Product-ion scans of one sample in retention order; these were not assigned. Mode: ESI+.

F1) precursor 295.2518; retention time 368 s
Peak;m/z;Height
1;135.1166;189
2;147.1153;162
3;151.1105;529
4;153.0894;162
5;161.1322;147
6;163.1088;162
7;179.1423;147
8;193.1190;143
9;231.2124;239
10;241.1952;170
11;249.2206;270
12;259.2070;386
13;277.2169;1000
14;278.2206;208

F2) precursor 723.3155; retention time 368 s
Peak;m/z;Height
1;381.1100;1000
2;382.1133;292
3;383.1107;118

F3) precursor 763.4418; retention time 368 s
Peak;m/z;Height
1;105.0331;88
2;146.9808;129
3;221.0530;65
4;321.1420;155
5;365.1376;301
6;366.1387;148
7;421.2331;1000
8;422.2386;266
9;427.1027;83
10;435.0922;65
11;436.1007;88
12;437.0834;90
13;438.1004;55
14;681.9167;60

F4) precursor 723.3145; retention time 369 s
Peak;m/z;Height
1;111.0487;22
2;122.1117;22
3;163.0769;26
4;224.1248;21
5;337.1642;20
6;381.1096;1000
7;382.1121;214
8;383.1078;139
9;553.3088;22

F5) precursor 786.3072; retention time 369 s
Peak;m/z;Height
1;105.0324;117
2;117.0097;117
3;163.0750;135
4;179.0013;135
5;279.0432;110
6;283.0295;154
7;443.0695;135
8;444.0979;729
9;445.1026;103
10;446.4252;99
11;447.2707;128
12;462.1086;1000
13;463.1075;187
14;464.1130;176

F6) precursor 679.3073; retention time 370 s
Peak;m/z;Height
1;319.1937;32
2;337.1058;364
3;337.2045;44
4;338.1090;86
5;339.1120;21
6;365.1364;1000
7;366.1398;255
8;367.1400;51

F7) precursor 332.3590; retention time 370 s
Peak;m/z;Height
1;105.0340;395
2;147.1127;81
3;149.0594;1000
4;150.0609;213
5;159.0432;76
6;237.1003;84
7;240.2687;84
8;283.2604;73
9;293.1802;81
10;294.2024;81
11;296.1733;73
12;297.1870;67
13;297.2384;67
14;321.6740;73

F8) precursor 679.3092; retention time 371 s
Peak;m/z;Height
1;319.1947;21
2;337.1051;306
3;337.2042;33
4;338.1103;59
5;365.1366;1000
6;366.1410;211
7;367.1435;33

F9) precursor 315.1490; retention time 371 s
Peak;m/z;Height
1;93.0773;46
2;105.0341;420
3;117.0678;46
4;129.0536;52
5;137.1333;50
6;149.0592;1000
7;150.0636;114
8;182.1332;56
9;221.2293;48
10;222.2329;100
11;245.2302;48
12;251.2311;76
13;264.2448;52
14;279.2261;62

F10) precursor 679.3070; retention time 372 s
Peak;m/z;Height
1;337.1044;364
2;337.1998;54
3;338.1084;91
4;365.1365;1000
5;366.1387;349
6;367.1399;70

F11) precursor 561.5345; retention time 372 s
Peak;m/z;Height
1;109.1020;951
2;112.0839;585
3;117.0712;634
4;139.0749;585
5;151.1478;585
6;163.1411;585
7;234.1673;585
8;253.0368;585
9;261.1033;585
10;345.2126;1000
11;433.3860;658
12;445.4114;732
13;514.3261;634
14;544.4832;732

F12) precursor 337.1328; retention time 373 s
Peak;m/z;Height
1;109.0983;77
2;125.0022;77
3;131.0191;80
4;142.9466;87
5;163.0751;160
6;196.1133;98
7;231.0289;84
8;254.1354;94
9;264.1526;80
10;269.1556;98
11;295.1655;98
12;301.2139;94
13;335.0100;91
14;335.1250;1000

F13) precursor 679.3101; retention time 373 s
Peak;m/z;Height
1;335.1245;30
2;337.1030;327
3;338.1066;73
4;365.1354;1000
5;366.1375;170
6;367.1417;44

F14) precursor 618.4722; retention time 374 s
Peak;m/z;Height
1;138.0920;236
2;139.0952;120
3;163.0762;144
4;301.1449;127
5;321.2425;130
6;337.1025;662
7;338.1103;391
8;420.3498;123
9;438.3588;1000
10;439.3561;194
11;440.3636;162
12;456.3680;180
13;600.4069;317
14;601.4130;169

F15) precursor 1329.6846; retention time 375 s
Peak;m/z;Height
1;407.2759;421
2;408.2740;421
3;467.3035;431
4;527.3116;694
5;587.3361;410
6;1089.4821;674
7;1149.5078;600
8;1209.5242;779
9;1210.5325;495
10;1211.5272;410
11;1269.5446;895
12;1270.5537;1000
13;1271.5732;579
14;1325.6013;632

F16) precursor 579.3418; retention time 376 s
Peak;m/z;Height
1;111.0381;46
2;122.0676;48
3;123.0780;65
4;131.0031;49
5;293.1696;49
6;301.1409;1000
7;302.1473;70
8;303.7483;55
9;337.1012;48
10;337.2097;80
11;342.1839;48
12;423.7546;55
13;576.3284;53
14;577.3370;118

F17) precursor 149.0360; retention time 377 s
Peak;m/z;Height
1;82.0575;45
2;93.0337;71
3;105.0336;113
4;106.0396;60
5;121.0285;1000
6;122.0319;146
7;122.9567;38
8;130.9713;35
9;131.9995;33

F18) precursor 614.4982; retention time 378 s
Peak;m/z;Height
1;177.1163;46
2;227.0513;39
3;227.2003;675
4;228.2047;172
5;229.2086;39
6;301.1419;68
7;337.1047;1000
8;337.2288;47
9;338.1086;264
10;339.1019;47
11;339.2154;43
12;471.2503;39
13;597.4229;178
14;598.4279;46

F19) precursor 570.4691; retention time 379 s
Peak;m/z;Height
1;119.0856;43
2;149.0256;75
3;173.1639;44
4;177.1167;71
5;205.0861;92
6;227.1997;1000
7;228.2036;182
8;249.1304;41
9;347.1672;43
10;413.2090;44
11;432.2221;57
12;449.7122;52
13;553.3949;275
14;554.4060;75

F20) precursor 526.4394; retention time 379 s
Peak;m/z;Height
1;112.1177;35
2;177.1143;61
3;178.1227;35
4;227.2001;1000
5;228.2032;248
6;229.2071;47
7;271.2314;52
8;301.1328;44
9;307.1903;34
10;350.7103;35
11;509.3694;267
12;510.3711;129
13;524.3511;38
14;524.4214;34

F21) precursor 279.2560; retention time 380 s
Peak;m/z;Height
1;95.0880;99
2;109.1031;52
3;111.1199;54
4;121.0290;128
5;127.1110;126
6;149.0235;1000
7;149.1330;49
8;150.0249;72
9;157.1233;54
10;163.1098;50
11;169.1212;64
12;178.9169;52
13;261.2267;76
14;277.2347;54

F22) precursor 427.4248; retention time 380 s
Peak;m/z;Height
1;99.0432;29
2;121.0265;30
3;149.1355;30
4;165.0760;31
5;191.1783;29
6;217.1963;41
7;282.0769;29
8;324.3273;1000
9;325.3298;245
10;326.3306;68
11;394.3611;30
12;395.7362;31
13;406.2907;34
14;425.3814;62

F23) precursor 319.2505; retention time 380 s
Peak;m/z;Height
1;105.0335;284
2;121.0987;343
3;137.1308;418
4;149.0553;284
5;209.1903;299
6;211.0752;403
7;227.0541;284
8;245.0829;388
9;246.0800;358
10;263.0938;314
11;277.1996;284
12;297.0668;343
13;313.7006;314
14;317.2099;1000

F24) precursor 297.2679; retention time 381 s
Peak;m/z;Height
1;109.1018;231
2;123.1170;440
3;127.1109;284
4;135.1167;180
5;139.1112;156
6;155.1433;268
7;169.1223;960
8;173.1307;159
9;209.1557;156
10;251.2355;220
11;257.2471;207
12;261.2196;188
13;279.2323;1000
14;280.2341;188

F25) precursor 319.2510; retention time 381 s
Peak;m/z;Height
1;113.1324;666
2;133.0821;556
3;149.0630;666
4;150.0619;639
5;151.0950;666
6;159.9846;556
7;169.1917;556
8;236.0755;666
9;244.1406;583
10;248.2459;556
11;253.9387;556
12;265.1777;556
13;265.2468;750
14;317.2047;1000

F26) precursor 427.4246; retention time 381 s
Peak;m/z;Height
1;106.0710;73
2;109.1011;90
3;117.0010;70
4;125.1000;70
5;175.1077;76
6;265.2004;67
7;285.1605;76
8;324.1279;76
9;324.3246;1000
10;325.3304;222
11;326.3278;85
12;367.2436;108
13;425.2661;90
14;427.4254;125

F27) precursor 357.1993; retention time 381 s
Peak;m/z;Height
1;91.0538;36
2;105.0333;356
3;119.0479;91
4;120.0521;46
5;149.0625;35
6;163.0739;1000
7;164.0801;35
8;177.0922;151
9;178.0986;52
10;197.1531;37
11;233.1338;36
12;304.7296;36
13;319.2285;37
14;355.2845;92

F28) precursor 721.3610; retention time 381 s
Peak;m/z;Height
1;125.0989;71
2;163.1105;81
3;291.2256;102
4;365.1347;800
5;366.1413;231
6;367.1390;100
7;370.2311;73
8;379.1504;1000
9;380.1510;273
10;381.0963;81
11;381.1467;97
12;421.2331;73
13;437.1769;100
14;719.5322;73

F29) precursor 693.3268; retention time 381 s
Peak;m/z;Height
1;93.0676;71
2;105.0688;95
3;127.1071;66
4;277.0836;77
5;337.1066;388
6;338.1073;90
7;365.1426;69
8;371.2086;90
9;379.1522;1000
10;380.1551;251
11;381.1505;116
12;405.3212;71
13;690.4468;77
14;691.4331;69

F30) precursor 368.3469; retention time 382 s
Peak;m/z;Height
1;105.0313;45
2;106.0863;1000
3;107.0867;97
4;135.0249;30
5;275.1993;50
6;307.2641;247
7;308.2660;66
8;327.2000;55
9;349.2779;50
10;350.3094;153
11;351.3040;66
12;365.1317;90
13;366.1377;559
14;366.2980;32

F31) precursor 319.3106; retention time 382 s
Peak;m/z;Height
1;133.0867;813
2;150.0667;688
3;151.0963;625
4;169.1942;750
5;206.0676;750
6;210.1979;656
7;213.1599;750
8;266.2570;594
9;279.1924;719
10;279.7741;656
11;289.0988;594
12;298.1436;813
13;317.1992;1000

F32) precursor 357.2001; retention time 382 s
Peak;m/z;Height
1;91.0560;77
2;105.0329;400
3;119.0510;143
4;163.0753;1000
5;177.0899;428
6;178.0921;52
7;183.1540;39
8;189.1104;38
9;228.1338;38
10;241.1520;36
11;295.0927;36
12;335.1589;38
13;338.3464;90
14;355.2843;74

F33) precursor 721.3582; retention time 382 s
Peak;m/z;Height
1;135.0839;56
2;163.1080;54
3;265.1680;87
4;278.9732;58
5;341.2631;105
6;349.1948;54
7;365.1356;732
8;366.1351;264
9;379.1526;1000
10;380.1541;366
11;381.1192;68
12;422.2350;70
13;437.1810;72
14;440.1978;74

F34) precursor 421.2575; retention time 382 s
Peak;m/z;Height
1;110.9292;76
2;133.0838;95
3;205.2065;79
4;227.0930;82
5;253.0808;82
6;261.1108;88
7;271.1618;82
8;341.1989;91
9;341.2641;1000
10;342.2669;218
11;353.2000;85
12;379.1453;98
13;419.2769;139
14;419.3541;136

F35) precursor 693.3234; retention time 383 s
Peak;m/z;Height
1;337.1042;493
2;338.1113;199
3;339.1308;80
4;379.1512;1000
5;380.1565;499
6;409.3137;75
7;415.2318;91
8;539.3544;75
9;659.4267;94
10;678.4338;83
11;682.4717;102
12;684.4312;105
13;690.9844;102
14;691.3328;72

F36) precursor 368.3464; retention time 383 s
Peak;m/z;Height
1;91.0551;122
2;92.0520;90
3;106.0872;567
4;107.0860;90
5;121.0658;171
6;143.0083;90
7;159.1108;159
8;169.0986;90
9;221.1483;106
10;221.1936;90
11;307.2622;233
12;350.3014;102
13;365.1332;220
14;366.1396;1000

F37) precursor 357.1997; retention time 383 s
Peak;m/z;Height
1;91.0494;35
2;105.0336;265
3;119.0498;124
4;163.0757;1000
5;164.0820;44
6;177.0898;223
7;178.0946;43
8;199.0644;34
9;229.0868;36
10;258.1508;34
11;316.1703;38
12;319.2267;67
13;333.2581;36
14;338.3362;97

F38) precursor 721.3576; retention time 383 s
Peak;m/z;Height
1;124.0792;45
2;219.1272;64
3;337.1128;52
4;365.1362;735
5;366.1423;116
6;367.1339;77
7;376.2578;60
8;379.1505;1000
9;380.1563;193
10;381.1067;94
11;381.1553;47
12;705.4752;50
13;706.4705;50
14;719.4596;52

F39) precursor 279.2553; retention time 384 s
Peak;m/z;Height
1;107.0846;144
2;121.1001;288
3;135.1161;356
4;147.1188;127
5;149.0237;1000
6;149.1297;229
7;150.0278;170
8;153.1275;608
9;165.1614;160
10;233.2260;389
11;243.2085;127
12;251.2389;261
13;261.2200;265
14;277.1990;177

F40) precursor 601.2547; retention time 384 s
Peak;m/z;Height
1;105.0346;301
2;138.0880;260
3;164.0820;260
4;233.0793;423
5;261.1093;512
6;283.2617;236
7;298.1718;252
8;303.1630;252
9;365.1369;1000
10;366.1357;268
11;367.1314;244
12;422.3571;317
13;423.3700;268
14;440.3609;276

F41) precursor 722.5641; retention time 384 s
Peak;m/z;Height
1;121.0631;99
2;133.0858;93
3;135.0812;76
4;184.0728;91
5;247.2039;151
6;316.1950;78
7;365.1329;682
8;366.1382;151
9;379.1493;1000
10;380.1526;313
11;641.3715;88
12;705.4747;111
13;706.4761;169
14;720.4491;119

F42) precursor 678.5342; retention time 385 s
Peak;m/z;Height
1;247.2061;58
2;265.1758;42
3;291.2277;46
4;335.1869;49
5;337.1050;448
6;338.1065;115
7;353.2098;59
8;365.1349;1000
9;366.1388;291
10;377.2766;49
11;379.1483;202
12;380.1610;92
13;661.4551;105
14;662.4523;101

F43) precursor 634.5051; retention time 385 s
Peak;m/z;Height
1;133.0839;119
2;247.2022;134
3;297.1661;138
4;319.2206;149
5;320.2301;123
6;337.1030;1000
7;338.1136;187
8;339.1104;134
9;339.1598;183
10;353.1951;153
11;617.4185;470
12;618.4282;160
13;619.4254;198
14;631.4265;142

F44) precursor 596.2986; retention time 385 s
Peak;m/z;Height
1;105.0320;486
2;106.0362;152
3;149.0594;899
4;163.0749;1000
5;193.0847;576
6;194.0842;226
7;221.1146;222
8;263.0744;148
9;341.1015;502
10;342.1074;132
11;369.1295;195
12;399.1451;183
13;453.2307;113
14;579.4070;125

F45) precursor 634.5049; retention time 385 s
Peak;m/z;Height
1;133.0875;478
2;147.0788;208
3;160.1180;170
4;199.1149;170
5;247.2085;220
6;265.1734;214
7;291.2280;270
8;317.6994;189
9;336.2592;189
10;337.1022;937
11;338.1065;245
12;617.4243;1000
13;618.4274;365
14;619.4320;270

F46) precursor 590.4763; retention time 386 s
Peak;m/z;Height
1;121.0637;118
2;133.0845;154
3;136.9237;129
4;177.1114;129
5;191.1034;136
6;221.1380;136
7;247.2110;143
8;291.2277;287
9;335.2534;115
10;447.2561;154
11;573.4008;1000
12;574.4011;283
13;588.3884;125
14;588.4246;108

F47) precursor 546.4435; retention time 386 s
Peak;m/z;Height
1;107.0850;101
2;117.0914;101
3;119.0881;93
4;133.0849;123
5;150.0960;93
6;158.1367;93
7;165.0946;104
8;177.1143;142
9;221.1344;146
10;335.2597;116
11;337.1068;101
12;403.2284;216
13;529.3702;1000
14;530.3780;168

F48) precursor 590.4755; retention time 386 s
Peak;m/z;Height
1;131.0722;74
2;133.0864;138
3;165.0957;80
4;177.1104;89
5;209.1194;66
6;221.1414;113
7;265.1641;132
8;335.2580;87
9;429.3309;68
10;447.2571;91
11;448.2645;91
12;573.3990;1000
13;574.3976;278
14;575.3912;82

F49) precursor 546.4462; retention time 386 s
Peak;m/z;Height
1;121.0664;176
2;133.0820;129
3;221.1392;109
4;247.1384;109
5;247.2030;141
6;265.1649;100
7;291.2290;117
8;379.2819;100
9;403.2321;296
10;404.2524;97
11;485.3521;103
12;529.3699;1000
13;530.3757;367
14;531.3732;191

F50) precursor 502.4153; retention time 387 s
Peak;m/z;Height
1;117.0763;106
2;127.1497;132
3;133.0890;119
4;165.0936;102
5;177.1084;102
6;265.0775;145
7;291.2341;204
8;292.2294;187
9;315.1803;128
10;359.2050;608
11;428.7132;128
12;485.3478;1000
13;486.3532;204
14;500.2667;132

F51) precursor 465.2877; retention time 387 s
Peak;m/z;Height
1;111.0381;85
2;119.0486;88
3;121.1031;85
4;134.0863;91
5;144.0814;78
6;155.0963;95
7;323.1874;78
8;342.2392;105
9;385.2918;1000
10;386.2986;242
11;387.2979;134
12;435.1757;78
13;447.3160;147
14;463.3040;899

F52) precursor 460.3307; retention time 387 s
Peak;m/z;Height
1;133.0875;200
2;177.1107;283
3;195.1258;256
4;247.1997;194
5;285.1819;239
6;291.2268;306
7;315.1805;1000
8;316.1870;189
9;363.3116;794
10;364.3143;261
11;380.3298;244
12;441.3206;811
13;442.3307;272
14;443.3289;272

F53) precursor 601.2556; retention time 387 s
Peak;m/z;Height
1;105.0330;232
2;149.0610;281
3;232.1322;227
4;233.0810;378
5;261.1092;259
6;309.1916;232
7;315.2933;276
8;321.2448;243
9;343.1150;222
10;365.1369;1000
11;366.1351;416
12;593.9155;249
13;594.4189;503
14;598.3952;249

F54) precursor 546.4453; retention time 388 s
Peak;m/z;Height
1;119.0860;188
2;121.0636;106
3;132.0931;116
4;133.0866;216
5;177.1073;158
6;221.1399;113
7;289.1833;123
8;291.2333;226
9;292.2360;113
10;335.2554;181
11;337.1029;116
12;403.2358;301
13;529.3712;1000
14;530.3737;288

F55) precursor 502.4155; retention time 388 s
Peak;m/z;Height
1;107.0891;68
2;121.0655;110
3;123.1132;76
4;133.0857;144
5;165.0869;84
6;177.1126;124
7;254.1479;108
8;291.2321;174
9;359.2066;523
10;360.2070;134
11;485.3455;1000
12;486.3489;283
13;487.3521;98
14;500.3559;72

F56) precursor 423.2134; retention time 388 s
Peak;m/z;Height
1;122.0193;207
2;135.1173;198
3;159.1191;273
4;175.0946;190
5;177.1156;215
6;215.1675;190
7;231.2101;190
8;289.1428;198
9;301.1384;281
10;302.1495;207
11;339.1578;248
12;357.2372;190
13;420.2753;1000
14;421.2737;430

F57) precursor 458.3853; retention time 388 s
Peak;m/z;Height
1;133.0844;126
2;165.0909;117
3;177.1119;104
4;209.1153;144
5;247.1984;146
6;271.1511;70
7;291.2307;88
8;309.0843;104
9;315.1815;1000
10;316.1812;160
11;363.3078;178
12;387.1688;68
13;441.3203;793
14;442.3246;336

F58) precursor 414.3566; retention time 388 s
Peak;m/z;Height
1;105.0332;107
2;109.1003;42
3;163.0753;174
4;164.1558;47
5;177.1165;70
6;209.1181;96
7;247.2092;54
8;261.2073;42
9;271.1537;1000
10;272.1568;195
11;395.3391;49
12;397.2930;137
13;398.3037;85
14;407.9594;52

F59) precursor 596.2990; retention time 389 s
Peak;m/z;Height
1;102.0675;42
2;105.0338;605
3;106.0380;49
4;149.0598;494
5;150.0616;56
6;163.0757;1000
7;164.0795;101
8;193.0853;364
9;194.0885;103
10;221.1176;218
11;341.1022;464
12;342.1033;65
13;369.1317;48
14;399.1435;84

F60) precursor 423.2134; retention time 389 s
Peak;m/z;Height
1;131.0851;185
2;139.1075;202
3;160.1205;194
4;181.0212;185
5;201.0526;185
6;249.1835;185
7;317.2849;194
8;343.9921;194
9;353.2032;226
10;354.1962;242
11;407.3378;266
12;408.3443;315
13;420.2744;1000
14;421.2828;266

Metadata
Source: Homo sapiens
Acquired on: maXis
Material: skin swab
Data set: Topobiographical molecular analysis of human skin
